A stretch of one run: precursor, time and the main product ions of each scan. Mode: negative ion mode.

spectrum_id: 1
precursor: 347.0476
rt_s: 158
mz: [41.9967,59.0122,61.9836,74.0238,110.0229,111.0215,140.0294,147.0421,152.0352,164.0287,175.0170,192.0262,214.9990,269.1792]
intensity: [0.25,0.25,0.25,0.25,1.00,0.75,0.25,0.25,0.25,0.75,0.50,0.25,0.50,0.25]

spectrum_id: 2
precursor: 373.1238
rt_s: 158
mz: [59.0112,129.0547,175.0096,215.0051,281.1803]
intensity: [0.25,1.00,0.25,0.25,0.25]

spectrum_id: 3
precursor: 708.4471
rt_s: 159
mz: [171.1001,185.1225,255.2373,462.2983,589.3571,634.3952,635.3901,648.4268,708.4420]
intensity: [0.30,0.10,0.13,0.07,0.07,1.00,0.10,0.25,0.10]

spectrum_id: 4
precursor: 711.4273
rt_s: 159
mz: [61.9870,171.0965,171.1148,185.1130,255.2216,589.3333,630.4728,634.3987,635.4078,636.4106,637.3857,648.4196,648.4339,711.4258]
intensity: [0.60,0.12,0.12,0.06,0.06,0.06,0.12,1.00,0.06,0.06,0.06,0.17,0.06,0.12]

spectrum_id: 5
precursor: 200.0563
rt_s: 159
mz: [82.0306,114.9390]
intensity: [1.00,1.00]

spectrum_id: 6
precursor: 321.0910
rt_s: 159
mz: [46.9961,59.0165,61.9859,88.0379,111.0215]
intensity: [1.00,1.00,0.50,0.50,0.50]

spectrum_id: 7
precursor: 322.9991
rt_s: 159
mz: [59.0133,61.9848,61.9925,78.9173,147.0421,148.0371,190.9587,263.0682]
intensity: [0.33,0.33,0.33,1.00,0.33,0.33,1.00,0.33]

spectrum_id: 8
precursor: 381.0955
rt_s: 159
mz: [99.9562,113.0741,190.9471,190.9626]
intensity: [0.33,0.33,0.33,1.00]

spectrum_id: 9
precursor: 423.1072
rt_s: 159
mz: [92.9240,179.0327,190.9548,207.9841,243.0640,341.0128]
intensity: [0.50,1.00,0.50,0.50,1.00,0.50]

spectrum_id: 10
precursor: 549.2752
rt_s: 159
mz: [61.9870]
intensity: [1.00]

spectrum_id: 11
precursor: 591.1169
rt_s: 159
mz: [330.0333,347.0305,531.0952]
intensity: [0.50,0.50,1.00]

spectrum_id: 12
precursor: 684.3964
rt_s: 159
mz: [171.0983,255.2261,418.0681,480.2766,602.4633,610.3282,634.4164,635.4078]
intensity: [0.48,0.24,0.12,0.12,0.12,0.12,1.00,0.12]

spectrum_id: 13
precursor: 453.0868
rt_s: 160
mz: [92.9281,99.9548,111.0171,111.0230,122.9682,172.9393,209.0432,228.2067,243.0574,256.9575,321.0309]
intensity: [0.50,0.50,0.50,0.50,0.50,0.50,0.50,1.00,0.50,0.50,0.50]

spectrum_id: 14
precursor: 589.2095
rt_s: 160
mz: [92.9267,116.9254,119.9455,275.0992,285.0672,299.1512,311.1559,311.1732,345.1562,553.2307]
intensity: [0.20,0.20,0.20,0.20,0.20,0.20,0.40,0.20,1.00,0.20]

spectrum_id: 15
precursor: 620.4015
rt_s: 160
mz: [92.9294,157.0853,157.0958,171.0983,185.1206,241.2207,255.2193,255.2350,311.1435,311.1633,345.1536,355.1077,480.2951,620.3945]
intensity: [0.20,1.00,0.40,0.80,0.40,0.20,0.40,0.60,0.20,0.40,0.20,0.20,0.20,0.80]

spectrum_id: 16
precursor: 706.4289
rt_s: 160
mz: [143.0669,171.0983,185.1206,243.1998,253.2053,271.2256,281.2486,620.3945,632.3723,633.3692,646.3995]
intensity: [0.25,0.25,0.25,0.50,0.25,0.25,0.25,0.25,1.00,0.25,0.25]

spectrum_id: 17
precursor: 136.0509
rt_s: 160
mz: [99.9239]
intensity: [1.00]

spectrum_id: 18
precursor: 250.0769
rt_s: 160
mz: [61.9903,189.0412,191.0733]
intensity: [1.00,0.50,0.50]

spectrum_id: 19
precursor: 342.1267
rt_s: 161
mz: [61.9870,82.0306,110.0259,111.0215,152.0248,152.0369,153.0261,191.0441,191.0694,200.0566,206.0755,206.0876,243.0574,244.0683]
intensity: [0.15,0.15,1.00,0.58,0.15,0.29,0.15,0.15,0.58,0.29,0.15,0.29,0.29,0.15]

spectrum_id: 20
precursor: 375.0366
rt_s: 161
mz: [41.9994,59.0122,92.9267,99.9533,191.0616,243.0574]
intensity: [0.33,1.00,0.33,0.33,0.33,0.33]

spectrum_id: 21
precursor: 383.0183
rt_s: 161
mz: [59.0176,99.9590,190.9548,243.0508,260.0322]
intensity: [1.00,0.50,1.00,0.50,0.50]

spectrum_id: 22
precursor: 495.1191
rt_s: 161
mz: [111.0230,112.0157,271.0520,281.2439,383.0914,384.0821]
intensity: [1.00,0.20,0.40,0.20,0.20,0.20]

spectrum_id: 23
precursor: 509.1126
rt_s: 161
mz: [99.9548,111.0200,153.0313,176.0092,200.0586,243.0508,243.0618,265.1553,308.0530,377.0620]
intensity: [0.33,1.00,0.33,0.33,0.33,0.67,0.33,0.33,0.67,0.67]

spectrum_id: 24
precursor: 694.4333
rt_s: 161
mz: [94.9258,157.0817,171.0983,171.1038,281.2439,308.0580,466.2948,522.2371,553.0853,620.3771,620.4191,620.4540,621.4064,634.3951]
intensity: [0.18,0.36,0.36,0.18,0.18,0.18,0.18,0.18,0.18,1.00,0.54,0.36,0.36,0.36]

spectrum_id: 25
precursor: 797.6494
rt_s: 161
mz: [94.9258,198.9036,255.2328,620.3840,620.4050,694.4382,723.5223,724.5432,745.5178,745.5638,797.6398]
intensity: [0.60,0.20,0.20,0.40,0.20,0.20,0.20,0.20,0.20,0.60,1.00]

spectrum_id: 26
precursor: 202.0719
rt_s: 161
mz: [61.9891,99.9252,116.9284,134.0488,164.8339]
intensity: [1.00,1.00,1.00,1.00,1.00]

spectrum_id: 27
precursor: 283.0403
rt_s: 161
mz: [59.0122,59.0187,61.9869,92.9239,110.0273,111.0126,114.0113,119.0146,140.0309,152.0316,167.1166,200.0565]
intensity: [0.33,0.33,0.33,0.67,1.00,0.33,0.33,0.33,0.33,0.33,0.33,0.33]

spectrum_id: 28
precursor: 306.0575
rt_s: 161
mz: [61.9891]
intensity: [1.00]

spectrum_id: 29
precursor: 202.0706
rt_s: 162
mz: [59.0133,116.9299]
intensity: [0.33,1.00]

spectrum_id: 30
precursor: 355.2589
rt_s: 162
mz: [59.0111,88.0405,92.9294,94.9230,110.0214,110.0287,111.0126,121.9465,134.0455,140.0409,152.0351,153.0294,200.0565,243.0550]
intensity: [0.50,1.00,1.00,1.00,1.00,0.50,0.50,1.00,0.50,0.50,0.50,0.50,1.00,0.50]

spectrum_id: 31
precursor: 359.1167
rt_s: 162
mz: [59.0122,92.9226,127.0479,223.1763,223.1889,223.2057,255.1675,267.1655,267.1793]
intensity: [1.00,0.33,0.33,0.67,0.33,0.33,0.33,0.33,0.33]

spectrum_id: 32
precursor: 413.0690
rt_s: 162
mz: [92.9294,186.1121,197.0786]
intensity: [1.00,1.00,1.00]

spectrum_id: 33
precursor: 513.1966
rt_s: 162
mz: [155.0472,252.1486,269.0867,301.1154,345.1350,389.1516,389.1682]
intensity: [0.75,0.25,0.50,1.00,0.50,0.25,0.50]

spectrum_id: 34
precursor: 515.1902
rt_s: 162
mz: [92.9280,155.0472,269.0913,301.1105,303.1157,345.1350,389.1599,389.1849,452.3608,471.2625]
intensity: [0.33,0.67,0.67,1.00,0.33,0.67,0.33,0.33,0.33,0.33]

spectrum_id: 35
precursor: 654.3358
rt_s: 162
mz: [270.0742,272.7873,283.2337,283.2431,327.2183,482.1102,580.2873,594.2584]
intensity: [0.20,0.20,0.20,0.20,0.40,0.20,1.00,0.20]

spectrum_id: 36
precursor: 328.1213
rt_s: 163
mz: [59.0122,61.9869,74.0262,92.9294,94.9175,94.9258,96.9198,134.0488,135.0398,150.8834,152.8835,176.0743,238.0883]
intensity: [0.15,0.30,0.15,0.30,0.15,0.76,0.15,1.00,0.15,0.15,0.15,0.15,0.15]

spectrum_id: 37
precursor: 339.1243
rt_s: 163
mz: [46.9923,59.0133,74.0225,79.9592,94.9285,94.9792,123.0570,130.0766,223.1700,248.0444,255.1676,267.1633,303.1329]
intensity: [0.10,0.21,0.10,0.10,0.21,1.00,0.10,0.10,0.21,0.10,0.10,0.10,0.10]

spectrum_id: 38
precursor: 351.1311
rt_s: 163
mz: [61.9869,92.9294,94.9833,146.8648,158.0465,176.0557,185.0632,203.0809,227.0639,227.0809,289.1192,303.1378,315.0693,315.0918]
intensity: [0.50,0.50,0.50,0.50,0.50,0.50,0.50,0.50,0.50,0.50,0.50,0.50,0.50,1.00]

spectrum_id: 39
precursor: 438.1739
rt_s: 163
mz: [130.0718,134.0439,146.8716,147.0471,170.0595,181.1029,187.0795,227.0703,304.0804,338.1333,372.1910]
intensity: [0.33,0.33,0.33,0.33,0.33,0.33,0.33,0.33,0.33,0.33,1.00]

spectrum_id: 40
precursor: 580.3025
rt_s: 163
mz: [78.9597,281.2438,309.2848,355.2558,465.0969,488.2944,506.3080,506.3175,506.3365,534.2861]
intensity: [0.15,1.00,0.30,0.15,0.15,0.15,0.30,0.30,0.15,0.30]

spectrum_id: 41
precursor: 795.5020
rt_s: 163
mz: [92.9307,94.9258,281.2390,281.2532,327.2108,506.3080,506.3302,744.5280,745.4791,745.5558]
intensity: [1.00,0.40,0.20,0.40,0.20,0.20,0.20,0.20,0.20,1.00]

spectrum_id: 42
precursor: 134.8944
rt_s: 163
mz: [99.9238,134.8961]
intensity: [1.00,0.35]

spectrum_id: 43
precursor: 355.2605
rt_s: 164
mz: [59.0133,88.0366,130.0846,134.0504,149.0491,179.0533,204.0632,266.2087]
intensity: [0.33,0.67,0.33,1.00,0.67,0.33,0.33,0.33]

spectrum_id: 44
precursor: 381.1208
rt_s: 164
mz: [74.0225,96.0035,111.0555,125.0665,134.0488,166.1173,178.1219,186.0872,207.1337,235.1466,267.1679,267.1863,299.1559,311.1607]
intensity: [0.34,0.11,0.23,0.11,0.11,0.11,0.11,0.23,0.11,1.00,0.34,0.23,0.46,0.60]

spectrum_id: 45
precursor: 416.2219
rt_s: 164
mz: [58.0265,74.0213,92.9307,130.0878,178.0882,225.1623,226.1058,235.1402,235.1531,267.1610,311.1533,311.1731,330.2220,416.2225]
intensity: [0.33,0.67,0.67,1.00,0.67,0.33,0.33,1.00,0.67,0.33,0.67,0.67,0.67,0.67]

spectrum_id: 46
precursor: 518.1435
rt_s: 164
mz: [92.9294,111.0200,134.0472,210.8449,255.2417,268.7896,270.0581,271.0589,308.2922,383.0857,406.0910,406.1080,406.1250,466.3280]
intensity: [0.11,0.16,1.00,0.11,0.05,0.05,0.05,0.27,0.05,0.05,0.05,0.27,0.27,0.05]

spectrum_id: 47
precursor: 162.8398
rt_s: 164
mz: [65.0167,92.0214,107.0368,118.9319,125.8945,125.9039,127.8952,134.0424]
intensity: [0.25,0.50,1.00,0.50,0.50,0.25,0.25,0.25]

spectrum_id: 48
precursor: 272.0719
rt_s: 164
mz: [41.9985,73.0298,88.0419,91.0521,94.9162,94.9272,103.0535,103.0621,147.0420,147.0574,164.0736,236.0893]
intensity: [0.07,0.07,1.00,0.14,0.07,0.07,0.14,0.14,0.14,0.14,0.21,0.14]

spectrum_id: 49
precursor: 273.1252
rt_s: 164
mz: [41.9994,57.9763,74.0226,88.0115,88.0366,88.0445,89.0428,91.0521,92.0578,92.9240,94.9258,96.9268,109.0406,172.1051]
intensity: [0.25,0.25,1.00,0.25,0.25,0.25,0.25,0.25,0.25,0.25,1.00,0.50,0.50,0.25]

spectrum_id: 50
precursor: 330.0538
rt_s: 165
mz: [52.0220,57.9763,61.9859,61.9925,74.0214,94.9231,94.9819,96.9282,100.0039,111.9889,143.0332,186.0145,187.0162,257.9224]
intensity: [0.25,1.00,0.75,0.75,0.25,0.25,0.25,0.50,0.50,0.75,0.50,0.50,0.75,0.50]

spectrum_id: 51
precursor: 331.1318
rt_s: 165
mz: [41.9994,61.9903,72.0067,74.0250,92.9254,94.9217,96.9185,109.0377,110.0613,164.1078,221.1303,253.1561,258.9140,297.1447]
intensity: [0.67,0.67,0.33,1.00,0.33,0.67,0.33,0.33,0.33,0.67,1.00,0.67,1.00,0.67]

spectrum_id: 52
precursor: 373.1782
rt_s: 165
mz: [41.9985,59.0144,74.0274,111.0171,111.0526,112.0231,157.0272,166.1264,178.1313,235.1489,261.0823,263.1730,299.1657,327.1880]
intensity: [0.18,0.18,0.92,1.00,0.55,0.18,0.55,0.37,0.37,0.92,0.55,0.55,0.37,0.55]

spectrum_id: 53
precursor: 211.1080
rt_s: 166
mz: [92.9309,94.9272,94.9765,121.0360,130.0623,130.0800,142.0603]
intensity: [1.00,1.00,0.33,0.33,0.33,0.67,0.67]

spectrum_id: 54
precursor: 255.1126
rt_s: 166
mz: [43.0016,84.0086,130.0848,180.9481,198.9474,198.9553,200.9462,200.9581,201.8395,239.0587]
intensity: [0.50,0.50,0.25,0.25,1.00,0.25,0.25,0.50,0.25,0.25]

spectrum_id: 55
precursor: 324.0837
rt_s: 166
mz: [48.9906,59.0123,88.0393,91.0495,92.9241,103.0579,148.8589,191.0579,236.0916]
intensity: [0.50,1.00,1.00,0.50,0.50,1.00,0.50,0.50,1.00]

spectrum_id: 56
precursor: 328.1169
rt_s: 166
mz: [41.9985,59.0144,61.9881,74.0250,91.0535,92.9295,94.9272,134.0441,134.0587,136.0460,147.0490,150.8836,176.0764]
intensity: [0.67,0.33,0.67,0.67,0.33,1.00,1.00,0.67,0.33,0.33,0.33,0.33,0.67]

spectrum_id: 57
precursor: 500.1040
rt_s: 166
mz: [92.9309,134.0490,135.0513,157.0308,207.0126,210.8370,268.8014,292.0849,303.2385,326.0455,347.0359,365.0424,464.0889,482.1078]
intensity: [0.16,1.00,0.16,0.16,0.48,0.16,0.32,0.16,0.16,0.32,0.16,0.16,0.48,0.32]

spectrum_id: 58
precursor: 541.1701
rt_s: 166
mz: [134.0473,135.0464,271.0638,406.1113,541.1650]
intensity: [1.00,0.04,0.37,0.65,0.48]

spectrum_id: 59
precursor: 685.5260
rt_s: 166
mz: [134.0473,271.0545,406.1085,541.1650,685.5215]
intensity: [0.67,0.12,0.31,0.39,1.00]

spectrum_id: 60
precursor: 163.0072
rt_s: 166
mz: [76.9685,93.0392,119.9917,125.9009,127.9016,132.9985]
intensity: [1.00,1.00,1.00,1.00,1.00,1.00]

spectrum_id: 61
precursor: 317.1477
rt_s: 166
mz: [59.0112,74.0226,99.9239,116.9316,130.0880,142.0687,142.0888,158.0608,170.0469,179.1174,186.0472,207.1137,229.0908,255.1567]
intensity: [0.20,0.20,0.20,0.40,0.40,0.20,1.00,0.40,0.20,0.20,0.20,0.20,0.40,0.40]

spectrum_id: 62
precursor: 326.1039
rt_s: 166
mz: [59.0187,134.0473]
intensity: [0.06,1.00]

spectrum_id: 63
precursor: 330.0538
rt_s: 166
mz: [57.9763,61.9903,74.0250,92.9281,94.9231,96.9227,100.0012,109.0421,111.9831,134.0490,232.1293,255.0153,257.9249,258.9188]
intensity: [0.59,0.47,0.23,0.12,0.12,0.35,0.12,0.23,0.12,1.00,0.23,0.23,0.23,0.47]

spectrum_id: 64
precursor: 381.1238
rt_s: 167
mz: [41.9967,59.0123,74.0238,83.0160,111.0216,134.0473,147.0524,186.0836,233.0744,235.1447,259.0771,267.1705,299.1587,311.1586]
intensity: [0.17,0.34,0.34,0.17,0.51,0.34,0.34,0.34,0.51,1.00,0.34,0.51,0.34,0.69]

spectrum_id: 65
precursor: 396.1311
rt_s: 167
mz: [134.0473,157.0308,261.0802]
intensity: [1.00,0.14,0.41]

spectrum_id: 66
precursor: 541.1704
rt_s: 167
mz: [134.0473,271.0615,281.2559,406.1085,541.1683]
intensity: [1.00,0.46,0.04,0.43,0.52]

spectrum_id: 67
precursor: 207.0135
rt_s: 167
mz: [43.0015,136.0591,146.8632]
intensity: [1.00,0.25,0.25]

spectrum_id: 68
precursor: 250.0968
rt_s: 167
mz: [42.0031,74.0250,84.0137,86.0271,128.0415,129.0340,146.0470,153.1026,171.1369,178.0489,179.0591,189.0432,220.1494,232.0714]
intensity: [0.24,0.12,0.24,0.35,1.00,0.12,0.59,0.12,0.12,0.12,0.12,0.12,0.12,0.12]

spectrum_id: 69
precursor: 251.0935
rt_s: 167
mz: [42.9988,61.0063,61.0118,71.0146,85.0097,85.0291,89.0229,99.0228,101.0225,129.0371,131.0513,147.0472,233.0828,251.0924]
intensity: [0.25,0.07,0.05,0.07,0.05,0.10,0.05,0.10,0.05,0.84,0.14,1.00,0.07,0.28]

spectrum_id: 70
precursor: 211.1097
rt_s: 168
mz: [92.9322,94.9258,116.0519,128.0542,130.0639,130.0879,142.0620,158.0643,164.0287]
intensity: [0.40,1.00,0.40,0.20,0.40,0.80,0.40,0.40,0.20]

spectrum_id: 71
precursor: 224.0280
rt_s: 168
mz: [42.0031,76.9709,92.9322,94.9806,94.9861,98.0255,101.9681,110.0289,119.9778,128.0367,144.9944,160.9908,163.0045,206.0150]
intensity: [0.29,0.17,0.06,0.23,0.06,0.06,0.06,0.06,0.17,0.17,0.17,0.11,1.00,0.29]

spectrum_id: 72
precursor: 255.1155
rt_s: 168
mz: [84.0047,91.0495,91.0562,94.9779,119.9809,129.0308,163.0099,169.0368,171.0891,182.9476,198.9512,200.9580]
intensity: [1.00,0.50,0.50,0.50,1.00,1.00,1.00,0.50,0.50,0.50,1.00,1.00]

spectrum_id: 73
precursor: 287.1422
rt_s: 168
mz: [59.0122,74.0238,74.0286,123.0072,128.0399,137.0673,138.0000,140.1358,198.9532,209.1651,255.2194]
intensity: [0.33,1.00,0.33,0.33,0.33,0.33,0.33,0.33,0.67,0.67,0.33]

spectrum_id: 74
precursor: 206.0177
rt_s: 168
mz: [42.0039,77.0460,103.0563,119.9761,122.0582,130.0861,132.0422,150.0491,189.0139]
intensity: [1.00,1.00,1.00,1.00,1.00,1.00,1.00,1.00,1.00]

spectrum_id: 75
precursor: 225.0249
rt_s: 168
mz: [43.0006,76.9696,94.9805,99.0268,102.9693,120.9755,129.0369,144.9959,160.9941,163.0061,207.0122]
intensity: [0.75,0.19,0.32,0.12,0.05,0.20,0.17,0.12,0.32,1.00,0.33]

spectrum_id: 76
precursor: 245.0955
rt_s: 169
mz: [41.9966,74.0237,91.0520,94.9736,97.0429,98.9415,99.0268,103.0548,120.9740,129.0369,144.9942,147.0419,163.0043,207.0122]
intensity: [0.25,1.00,0.75,0.25,0.25,0.25,0.25,0.25,0.25,0.50,0.50,0.50,1.00,0.50]

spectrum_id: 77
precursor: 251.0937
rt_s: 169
mz: [43.0015,99.0296,129.0353,131.0527,147.0470,233.0868,251.0920]
intensity: [0.21,0.07,1.00,0.19,0.82,0.06,0.19]

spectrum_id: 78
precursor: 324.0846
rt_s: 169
mz: [42.0021,92.9185,111.0155,117.0301,119.9776,129.0353,131.0559,135.0413,146.8664,147.0487,147.0589,203.0647,225.0609,251.0898]
intensity: [0.17,0.17,0.17,0.17,0.17,0.86,0.35,0.17,0.17,1.00,0.17,0.17,0.17,0.69]

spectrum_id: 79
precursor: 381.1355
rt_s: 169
mz: [41.9948,89.0267,111.0555,121.0466,129.0369,147.0419,186.0909,233.0760,235.1464,259.0743,267.1792,299.1557,311.1580,381.1407]
intensity: [0.09,0.19,0.19,0.19,0.19,0.19,0.38,0.28,0.38,1.00,0.28,0.19,0.47,0.28]

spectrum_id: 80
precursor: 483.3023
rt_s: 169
mz: [74.0225,134.0471,147.0436,186.0833,225.0104,235.1400,255.2347,256.2302,259.0698,267.1654,292.0844,299.1581,311.1506]
intensity: [0.25,0.75,0.25,0.25,0.25,0.25,1.00,0.50,0.25,0.25,0.25,0.25,0.50]

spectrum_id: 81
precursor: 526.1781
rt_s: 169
mz: [44.9997,134.0520,233.0803,255.2258,259.0765,301.1811,301.2128,301.2250,391.1136,483.1348,483.2584,483.3109,508.0734,508.1051]
intensity: [0.25,1.00,0.25,0.50,0.50,0.25,0.75,0.25,1.00,0.25,0.25,0.50,0.25,0.25]

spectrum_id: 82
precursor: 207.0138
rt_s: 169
mz: [43.0033,120.9771,129.0353,136.0506,146.8528,148.8621,160.9887]
intensity: [1.00,0.25,0.25,0.25,0.25,0.25,0.50]

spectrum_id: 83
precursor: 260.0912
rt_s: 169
mz: [43.0015,68.0155,74.0213,96.0144,110.0405,126.0363,160.9887,163.0043,206.0208,207.0183,241.9084]
intensity: [0.33,0.67,0.33,0.33,0.33,1.00,0.33,0.67,1.00,0.67,0.33]

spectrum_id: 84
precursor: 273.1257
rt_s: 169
mz: [41.9994,57.9794,74.0225,88.0378,88.0457,89.0480,94.9243,116.0517,157.0763,195.1442,206.0127]
intensity: [0.67,0.33,1.00,0.67,0.33,0.33,0.67,0.33,0.33,0.33,0.33]

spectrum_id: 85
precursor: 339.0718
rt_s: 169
mz: [94.9805,130.0813,146.8647,204.0751,205.0518,256.1042,265.0200,334.0912,334.1143]
intensity: [1.00,0.50,0.50,0.50,0.50,0.50,0.50,0.50,1.00]

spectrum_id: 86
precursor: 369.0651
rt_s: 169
mz: [59.0089,74.0213,87.0557,111.0540,134.0503,221.1237,265.0200,339.1984]
intensity: [0.50,0.50,0.50,0.50,1.00,0.50,0.50,0.50]

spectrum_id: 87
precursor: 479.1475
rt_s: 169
mz: [134.0455,195.0048,230.0611,254.2121,255.2347,281.2506,282.2412,283.2666,343.0887,344.0967,345.0931,449.1298,479.1435]
intensity: [0.08,0.04,0.04,0.08,0.04,0.04,0.04,0.21,0.04,1.00,0.08,0.04,0.13]

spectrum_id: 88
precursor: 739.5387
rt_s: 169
mz: [344.0915,687.5340,688.5366,688.5587,689.5620,690.5438,739.5400]
intensity: [0.05,1.00,0.20,0.22,0.78,0.05,0.04]

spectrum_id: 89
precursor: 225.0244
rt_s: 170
mz: [42.9997,76.9684,85.0096,92.9254,94.9806,99.0269,102.9708,120.9756,129.0355,145.0011,160.9889,163.0045,207.0104]
intensity: [0.72,0.11,0.04,0.06,0.24,0.07,0.04,0.18,0.28,0.11,0.30,1.00,0.20]

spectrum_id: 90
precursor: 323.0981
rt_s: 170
mz: [43.0006,59.0122,74.0238,76.9697,101.0168,111.0215,115.0203,120.9741,127.0844,129.0371,144.9926,163.0080,207.0145,253.1560]
intensity: [0.15,0.15,0.15,0.30,0.15,0.45,0.15,0.30,0.15,0.30,0.30,1.00,0.30,0.30]

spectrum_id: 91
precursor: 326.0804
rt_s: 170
mz: [92.9308,134.0440,266.0896]
intensity: [0.04,1.00,0.04]

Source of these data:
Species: Homo sapiens
Instrument: ABI Sciex 6600 TripleTOF
Preparation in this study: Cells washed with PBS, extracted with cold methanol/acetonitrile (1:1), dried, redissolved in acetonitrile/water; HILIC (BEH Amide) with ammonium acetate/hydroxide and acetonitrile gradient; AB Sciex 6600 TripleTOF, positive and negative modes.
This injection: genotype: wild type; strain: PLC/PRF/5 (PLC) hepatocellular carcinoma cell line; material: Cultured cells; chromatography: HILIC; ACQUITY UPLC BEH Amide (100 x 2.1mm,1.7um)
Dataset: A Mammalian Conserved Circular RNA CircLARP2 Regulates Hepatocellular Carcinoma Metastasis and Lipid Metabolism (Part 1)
